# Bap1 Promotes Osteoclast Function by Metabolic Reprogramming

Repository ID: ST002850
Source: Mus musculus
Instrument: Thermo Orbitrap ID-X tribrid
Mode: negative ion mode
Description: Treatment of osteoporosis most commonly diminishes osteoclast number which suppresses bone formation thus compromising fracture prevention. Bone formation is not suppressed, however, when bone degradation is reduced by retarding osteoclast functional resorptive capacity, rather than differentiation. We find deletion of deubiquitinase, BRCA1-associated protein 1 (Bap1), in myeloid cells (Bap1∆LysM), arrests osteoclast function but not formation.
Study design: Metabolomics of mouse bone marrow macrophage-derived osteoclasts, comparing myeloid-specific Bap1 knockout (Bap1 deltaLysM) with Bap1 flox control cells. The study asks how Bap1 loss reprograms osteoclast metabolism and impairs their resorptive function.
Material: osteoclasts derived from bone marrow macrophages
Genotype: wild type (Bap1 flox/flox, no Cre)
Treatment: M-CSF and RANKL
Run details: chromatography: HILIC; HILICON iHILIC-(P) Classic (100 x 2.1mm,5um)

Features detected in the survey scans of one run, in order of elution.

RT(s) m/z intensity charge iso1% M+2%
454 239.140 3.4e3 - - -
454 276.932 1.8e3 - - -
454 243.124 1.6e3 - - -
456 93.010 3.7e4 - - -
456 74.025 2.5e4 - - -
456 144.975 1.0e4 - - -
456 219.563 2.2e3 - - -
456 133.052 2.1e3 - - -
456 195.906 1.6e3 - - -
456 129.092 1.6e3 - - -
458 259.023 3.6e4 1 6 -
458 91.030 1.7e4 - - -
458 116.035 1.7e4 - - -
458 447.063 6.3e3 - - -
458 114.936 5.8e3 - - -
458 138.971 5.0e3 - - -
458 111.009 4.0e3 - - -
458 241.060 2.9e3 - - -
458 440.132 2.2e3 - - -
458 523.059 1.9e3 - - -
458 448.197 1.8e3 - - -
458 212.037 1.7e3 - - -
460 116.072 1.6e4 1 8 -
460 672.802 1.1e4 2 62 -
460 402.995 5.7e3 - - -
460 586.056 2.3e3 - - -
462 312.008 5.0e3 - - -
462 736.845 2.1e3 - - -
462 486.096 2.0e3 - - -
462 586.061 1.8e3 - - -
464 88.041 2.7e4 - - -
464 313.004 2.3e4 - - -
464 165.040 1.9e4 - - -
464 210.972 1.0e4 - - -
464 156.946 9.1e3 - - -
464 288.950 8.1e3 - - -
464 200.965 6.2e3 - - -
464 275.089 5.1e3 - - -
464 88.990 3.9e3 - - -
464 665.211 3.5e3 1 53 -
